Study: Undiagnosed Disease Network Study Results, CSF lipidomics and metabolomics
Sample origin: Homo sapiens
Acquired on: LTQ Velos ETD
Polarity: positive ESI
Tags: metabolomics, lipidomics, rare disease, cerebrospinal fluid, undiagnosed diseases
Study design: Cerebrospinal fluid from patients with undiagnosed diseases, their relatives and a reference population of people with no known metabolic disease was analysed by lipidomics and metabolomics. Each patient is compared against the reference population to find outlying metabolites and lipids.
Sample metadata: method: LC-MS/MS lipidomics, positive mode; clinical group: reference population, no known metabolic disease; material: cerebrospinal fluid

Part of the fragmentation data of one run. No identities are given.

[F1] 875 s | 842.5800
{(377.1993, 8) (430.3403, 24) (435.3336, 15) (493.1456, 7) (498.5715, 11) (533.2509, 100) (543.2332, 9) (565.1043, 11) (665.4939, 12) (691.6163, 9) (693.3646, 25) (696.7179, 10) (746.6321, 9) (752.4932, 7) (754.3443, 16) (757.2663, 32) (758.1030, 12) (761.2576, 9) (779.2802, 16) (780.0373, 7) (782.3000, 29) (783.0152, 17) (783.8652, 32) (784.5494, 21) (786.8301, 12) (810.7781, 10) (824.5506, 40) (825.7538, 15)}

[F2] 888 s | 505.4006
{(177.0617, 4) (191.0114, 4) (204.1508, 6) (221.1263, 6) (265.2258, 4) (291.2123, 5) (347.1978, 5) (371.0617, 7) (392.8459, 7) (401.2703, 7) (415.4701, 5) (421.0435, 9) (431.2149, 5) (432.2506, 5) (445.2335, 21) (446.0592, 13) (447.1633, 21) (448.0673, 5) (459.3928, 7) (461.1658, 7) (469.4253, 7) (470.2799, 6) (475.0895, 10) (487.2352, 33) (488.2649, 52) (496.8092, 77) (497.5044, 24) (505.4052, 100)}

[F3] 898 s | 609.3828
{(321.6620, 7) (363.3050, 18) (365.1782, 4) (419.2569, 72) (475.3130, 100) (479.2814, 6) (481.2496, 7) (489.1203, 8) (518.3301, 6) (521.3670, 7) (524.1658, 6) (525.1750, 4) (529.5475, 4) (533.1498, 8) (535.3561, 10) (549.1855, 25) (551.2972, 22) (553.4623, 23) (565.3485, 11) (573.3984, 5) (591.3251, 43) (592.4165, 23)}

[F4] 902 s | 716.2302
{(149.0453, 10) (221.0847, 5) (223.0641, 15) (225.0435, 8) (237.0800, 58) (266.9997, 14) (281.0518, 25) (285.0105, 22) (299.0619, 15) (341.0187, 46) (355.0707, 100) (359.0297, 31) (371.1013, 6) (429.0894, 16)}

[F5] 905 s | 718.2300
{(297.0573, 4) (355.1134, 6) (356.0215, 5) (357.0851, 9) (371.0743, 9) (372.1613, 7) (373.0864, 12) (429.0672, 18) (430.1323, 14) (431.0845, 37) (445.0850, 13) (446.1223, 11) (447.1016, 29) (521.1748, 7) (653.1940, 12) (667.2488, 4) (668.3043, 21) (669.1515, 100) (682.5605, 4) (683.1965, 47) (700.3132, 4)}

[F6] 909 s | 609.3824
{(353.1621, 11) (354.9723, 25) (357.1628, 12) (365.2853, 10) (377.3209, 10) (403.2180, 19) (419.2082, 14) (437.3116, 13) (451.1310, 18) (469.4098, 10) (479.2258, 22) (495.4078, 19) (507.4653, 11) (521.2513, 19) (524.1730, 20) (525.0559, 32) (535.0938, 19) (547.2028, 16) (549.2453, 76) (550.1777, 18) (551.2410, 52) (552.3975, 11) (553.3872, 17) (563.4974, 17) (565.1568, 21) (577.6091, 16) (591.2584, 100) (592.4117, 59)}

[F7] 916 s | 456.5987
{(156.1442, 100)}

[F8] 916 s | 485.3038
{(123.0420, 47) (137.0578, 40) (150.1171, 36) (164.9204, 63) (166.0407, 33) (181.0849, 75) (195.0997, 100) (209.0799, 46) (223.0969, 60) (235.2384, 37) (236.2718, 33) (237.1104, 38) (239.1250, 50) (255.1205, 80) (256.2637, 79) (293.1697, 48) (295.1451, 49) (325.1629, 67) (353.1895, 87) (483.3800, 40)}

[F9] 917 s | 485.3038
{(181.0418, 21) (253.1922, 16) (255.1010, 18) (267.2254, 11) (297.1929, 19) (313.1963, 15) (342.8642, 21) (353.2066, 23) (355.1504, 23) (359.1952, 29) (381.3115, 11) (397.2402, 28) (400.8611, 14) (403.0477, 14) (411.2064, 22) (425.0239, 87) (426.0504, 15) (427.2018, 37) (438.9200, 17) (441.0926, 23) (443.2372, 14) (449.1149, 11) (450.4086, 12) (466.5071, 26) (467.3836, 100) (468.2750, 38) (476.1211, 14) (476.8406, 23)}

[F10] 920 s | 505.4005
{(271.1205, 5) (303.1513, 4) (350.3354, 5) (375.4021, 5) (385.1963, 4) (386.3692, 8) (412.4964, 4) (415.7932, 5) (423.1055, 4) (427.5147, 5) (443.5385, 6) (445.2522, 14) (447.0993, 6) (447.8969, 8) (461.1816, 5) (469.4746, 6) (475.7518, 5) (486.9082, 12) (487.5760, 15) (488.3640, 25) (497.0349, 100)}

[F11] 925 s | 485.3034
{(123.0415, 74) (133.0858, 42) (137.0970, 39) (164.9208, 49) (173.9134, 32) (174.1505, 35) (181.0843, 100) (195.0984, 65) (253.1415, 34) (276.9156, 32) (278.8658, 30) (281.8529, 24) (325.1630, 48) (329.1730, 41) (353.1915, 54) (363.7899, 26) (396.8566, 28) (397.1976, 41) (401.1793, 30) (425.1807, 65)}

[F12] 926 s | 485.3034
{(209.1805, 14) (239.1688, 13) (251.2257, 15) (253.2632, 16) (281.2549, 22) (297.2481, 12) (325.1739, 15) (353.2400, 25) (355.2719, 29) (365.2876, 18) (381.1544, 15) (387.1624, 13) (395.0718, 13) (397.2884, 38) (400.2119, 17) (401.1603, 20) (403.2265, 19) (411.2631, 35) (424.6582, 13) (425.3453, 80) (427.0573, 37) (429.2880, 13) (441.0349, 13) (443.2104, 13) (449.2461, 17) (467.3777, 100) (468.2614, 38) (476.0297, 16)}

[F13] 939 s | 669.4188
{(223.1049, 4) (224.8930, 6) (281.1166, 4) (283.2424, 6) (295.0114, 5) (296.9057, 5) (301.0700, 5) (307.1277, 5) (353.2318, 6) (381.2324, 11) (390.9797, 6) (463.0258, 5) (465.2734, 4) (481.2921, 8) (495.3352, 6) (511.1986, 5) (537.3549, 5) (539.5148, 5) (583.8567, 11) (609.0704, 10) (611.1942, 100) (616.3269, 5) (625.2437, 8) (650.1803, 6) (651.1032, 15) (651.7068, 7) (658.3746, 9)}

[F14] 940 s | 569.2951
{(401.1075, 18) (457.1703, 100) (513.2332, 14)}

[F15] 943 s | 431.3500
{(151.1906, 6) (163.1514, 6) (164.1461, 5) (165.1341, 45) (166.1121, 27) (167.0828, 100) (177.0913, 6) (181.1132, 6) (191.1310, 7) (193.1095, 9) (203.1366, 7) (205.1286, 12) (206.1403, 6) (207.1198, 28) (209.1439, 5) (217.1558, 5) (219.0985, 5) (221.1152, 16) (235.1162, 8) (277.2224, 5) (291.2691, 7) (402.3931, 10) (403.3816, 31) (412.4391, 11) (413.3498, 71)}

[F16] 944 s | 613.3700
{(444.1815, 8) (445.1844, 11) (499.2413, 5) (500.2440, 46) (501.2474, 100) (556.3078, 5) (557.3095, 25)}

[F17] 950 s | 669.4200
{(181.0443, 65) (223.8498, 65) (264.3078, 83) (278.7798, 71) (325.1562, 75) (350.8743, 88) (387.6631, 81) (447.0241, 100)}

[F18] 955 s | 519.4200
{(253.2837, 16) (329.1776, 9) (379.6917, 12) (387.2694, 16) (389.1834, 9) (405.2686, 14) (415.1949, 12) (419.4132, 8) (431.2876, 16) (432.9358, 10) (434.9662, 22) (445.3018, 26) (457.1620, 11) (459.1582, 49) (460.0303, 14) (461.2759, 44) (462.8189, 16) (473.3059, 11) (475.5814, 8) (476.6555, 16) (477.4500, 8) (482.4709, 8) (483.2407, 12) (484.0973, 15) (487.3757, 13) (501.3838, 100) (502.2859, 58) (504.2868, 12)}

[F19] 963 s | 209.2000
{(121.1307, 5) (135.0882, 7) (139.1647, 31) (149.0259, 64) (151.1674, 10) (152.1313, 30) (153.1086, 13) (163.1432, 6) (165.0868, 7) (166.1879, 10) (167.0556, 58) (181.2215, 4) (182.1782, 46) (191.0872, 100) (192.1612, 18) (209.1971, 83)}

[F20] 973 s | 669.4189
{(102.8770, 5) (155.1264, 5) (239.1203, 5) (425.3291, 4) (443.1661, 6) (465.1229, 6) (480.7704, 4) (499.2414, 100) (500.2449, 25) (507.6710, 4) (555.3027, 74) (556.3067, 34) (611.3656, 28) (612.3759, 13)}

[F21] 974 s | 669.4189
{(611.4155, 100) (613.0958, 4) (651.5776, 5)}

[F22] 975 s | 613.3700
{(444.1825, 8) (445.1848, 10) (499.2429, 5) (500.2443, 47) (501.2477, 100) (556.3080, 5) (557.3100, 26)}

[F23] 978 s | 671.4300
{(293.2302, 5) (371.1166, 5) (397.3897, 5) (409.1783, 6) (431.2227, 16) (479.1378, 5) (487.1992, 11) (499.4102, 5) (503.4189, 9) (541.2560, 23) (557.3699, 5) (559.4328, 35) (572.3555, 4) (581.0511, 6) (583.2828, 6) (585.5098, 8) (586.3648, 9) (597.5250, 8) (611.3632, 36) (612.4545, 100) (613.2804, 44) (614.1283, 4) (615.3375, 11) (627.2477, 13) (635.4356, 6) (653.2647, 27) (654.4955, 12) (665.6216, 6)}

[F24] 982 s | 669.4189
{(281.1660, 9) (481.4643, 6) (606.4360, 4) (611.4394, 100) (612.4339, 6) (651.5980, 10)}

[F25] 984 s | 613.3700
{(444.1815, 7) (445.1846, 10) (499.2422, 5) (500.2440, 47) (501.2475, 100) (556.3081, 6) (557.3098, 26)}

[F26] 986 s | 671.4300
{(311.3444, 4) (313.3801, 5) (375.1871, 4) (407.2609, 4) (431.2265, 8) (487.2322, 6) (541.2396, 13) (558.7707, 7) (559.4050, 25) (583.4155, 4) (611.3179, 23) (612.3302, 100) (613.3438, 29) (615.4339, 18) (652.7921, 5) (653.4301, 18) (654.4225, 9)}

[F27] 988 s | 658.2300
{(163.0610, 7) (237.0800, 100) (238.0807, 30) (239.0766, 42) (311.0988, 5)}

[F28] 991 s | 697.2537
{(367.0660, 23) (401.3828, 11) (411.1731, 21) (435.2800, 12) (473.3439, 11) (507.2578, 18) (511.1911, 13) (523.3567, 13) (547.4127, 17) (567.3288, 24) (577.4285, 11) (578.4917, 15) (583.3099, 14) (598.5121, 25) (609.4724, 40) (612.1624, 19) (621.4586, 12) (622.9780, 22) (623.7736, 14) (637.1896, 29) (638.4147, 26) (639.1356, 44) (641.0444, 12) (653.3965, 22) (654.4501, 11) (661.4551, 25) (679.3577, 100) (680.4971, 25)}

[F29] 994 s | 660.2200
{(163.0609, 8) (165.0577, 5) (237.0799, 90) (238.0805, 54) (239.0764, 100) (240.0771, 22) (241.0724, 13) (313.0960, 7)}

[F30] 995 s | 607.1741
{(149.0454, 19) (163.0610, 100) (181.0716, 17) (207.0330, 5) (221.0850, 10) (225.0437, 17) (237.0801, 55) (281.0521, 30) (299.0626, 21) (311.0989, 23) (341.0185, 7) (359.0300, 4) (495.2682, 10)}

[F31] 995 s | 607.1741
{(133.0015, 8) (149.0047, 4) (163.0215, 78) (181.0829, 4) (237.0737, 100) (311.1009, 80) (385.0667, 78) (547.4101, 5) (551.3356, 39) (588.8903, 6) (589.5482, 6)}

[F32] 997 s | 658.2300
{(163.0607, 7) (237.0800, 100) (238.0807, 29) (239.0765, 40) (311.0980, 5) (313.0970, 4)}

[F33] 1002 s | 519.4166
{(239.2017, 7) (253.1561, 12) (307.0362, 8) (311.1665, 6) (313.0946, 16) (327.1860, 11) (343.3487, 6) (349.8207, 6) (361.1103, 6) (379.4220, 9) (385.3364, 6) (387.2703, 10) (389.3324, 9) (434.3750, 7) (435.2571, 7) (445.1503, 18) (459.1673, 20) (460.0472, 14) (461.2610, 30) (475.0023, 17) (477.2069, 6) (483.3178, 9) (484.3602, 7) (485.2744, 8) (501.3194, 100) (502.3518, 24) (510.7688, 17) (513.7610, 13)}

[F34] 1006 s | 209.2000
{(113.0453, 7) (121.1306, 5) (124.1594, 11) (149.0437, 61) (151.0862, 12) (152.1264, 29) (153.1689, 15) (163.1443, 8) (167.0616, 54) (173.1164, 5) (182.2162, 45) (191.0953, 100) (192.1398, 12)}

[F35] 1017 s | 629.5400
{(269.2000, 5) (270.2052, 6) (341.3088, 47) (342.3099, 100) (343.2993, 61) (612.5057, 5)}

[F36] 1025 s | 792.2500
{(184.0759, 4) (281.0928, 6) (371.1087, 8) (373.0869, 6) (429.0761, 7) (430.1338, 5) (431.1365, 12) (445.2255, 6) (447.0971, 7) (503.1579, 11) (504.0754, 13) (505.0734, 29) (521.1329, 6) (707.2200, 4) (741.4227, 4) (743.0677, 100) (756.4628, 4) (757.2807, 19)}

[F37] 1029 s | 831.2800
{(184.0175, 17) (222.0872, 17) (385.2496, 6) (501.2923, 6) (614.4666, 5) (630.4481, 6) (643.4211, 5) (647.6392, 7) (648.6337, 5) (673.5546, 6) (689.6336, 7) (701.3841, 7) (711.5711, 10) (726.3869, 5) (729.6136, 9) (730.6750, 7) (743.4501, 5) (746.1943, 7) (749.4749, 8) (770.6454, 20) (771.5708, 100) (772.5820, 24) (774.5258, 6) (785.8909, 5) (795.0666, 5) (812.8244, 7) (813.7239, 13) (814.5021, 5)}

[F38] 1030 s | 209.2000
{(121.1053, 5) (124.1106, 11) (135.0946, 6) (139.1155, 30) (149.0562, 78) (151.1767, 6) (152.1140, 25) (153.0872, 12) (166.2170, 10) (167.0718, 49) (173.1915, 7) (181.1223, 5) (182.1866, 48) (191.0142, 100) (192.2329, 19)}

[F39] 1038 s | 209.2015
{(100.0992, 13) (139.0992, 27) (149.0102, 55) (151.1214, 12) (152.1613, 29) (153.1151, 12) (163.1554, 7) (167.1382, 41) (181.1871, 6) (191.0480, 100) (192.1493, 16)}

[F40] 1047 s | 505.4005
{(180.1281, 85) (199.9165, 85) (200.1682, 89) (238.9679, 99) (294.8654, 98) (313.1970, 83) (388.1089, 100) (389.7838, 93) (434.3634, 88) (473.3273, 97) (498.4648, 91)}

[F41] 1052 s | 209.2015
{(83.1165, 6) (113.0334, 4) (123.1057, 4) (124.1186, 11) (135.1361, 5) (139.1846, 30) (149.0459, 63) (151.1687, 6) (152.1204, 44) (153.1746, 18) (163.1306, 12) (166.1850, 11) (167.0984, 49) (181.0700, 6) (182.1619, 73) (191.1824, 100) (192.2467, 19)}

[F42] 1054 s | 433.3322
{(99.0806, 20) (127.0836, 64) (141.1120, 73) (148.9998, 19) (275.1000, 100) (289.1265, 78) (293.1287, 25) (307.2911, 22) (320.9567, 10) (322.9325, 7) (345.2328, 6) (373.1236, 6) (375.0093, 5) (415.3853, 20) (416.3106, 15)}

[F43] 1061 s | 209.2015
{(113.1222, 5) (121.1588, 6) (124.0824, 11) (149.0612, 54) (151.1653, 10) (152.1344, 23) (153.1419, 15) (163.1788, 8) (167.1352, 48) (182.2106, 64) (191.0984, 100) (192.2258, 18)}

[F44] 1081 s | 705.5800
{(184.0739, 100) (185.0775, 27) (186.0782, 11)}

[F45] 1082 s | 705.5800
{(184.0817, 100) (185.0719, 31) (186.0549, 11) (687.7437, 14)}

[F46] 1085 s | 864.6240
{(521.6715, 5) (522.5455, 5) (582.2242, 11) (725.7524, 4) (804.6859, 4) (806.7264, 100) (808.4486, 17) (826.6741, 5) (832.6639, 5) (846.7102, 21) (847.7283, 12)}

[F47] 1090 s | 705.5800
{(184.0738, 100) (185.0773, 24) (186.0781, 11)}

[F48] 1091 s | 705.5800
{(184.0318, 100) (185.0367, 24) (186.0420, 9) (686.5726, 6) (687.5519, 11)}

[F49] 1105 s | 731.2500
{(184.0853, 98) (185.0745, 17) (237.0937, 8) (681.2383, 18) (682.2522, 100) (712.6517, 13)}

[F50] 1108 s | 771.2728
{(162.9562, 80) (184.0738, 100) (236.2389, 5) (530.6226, 4) (549.4885, 10) (711.4317, 30) (712.4360, 15)}

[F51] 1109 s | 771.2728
{(184.0404, 4) (711.4171, 100) (712.4161, 51)}
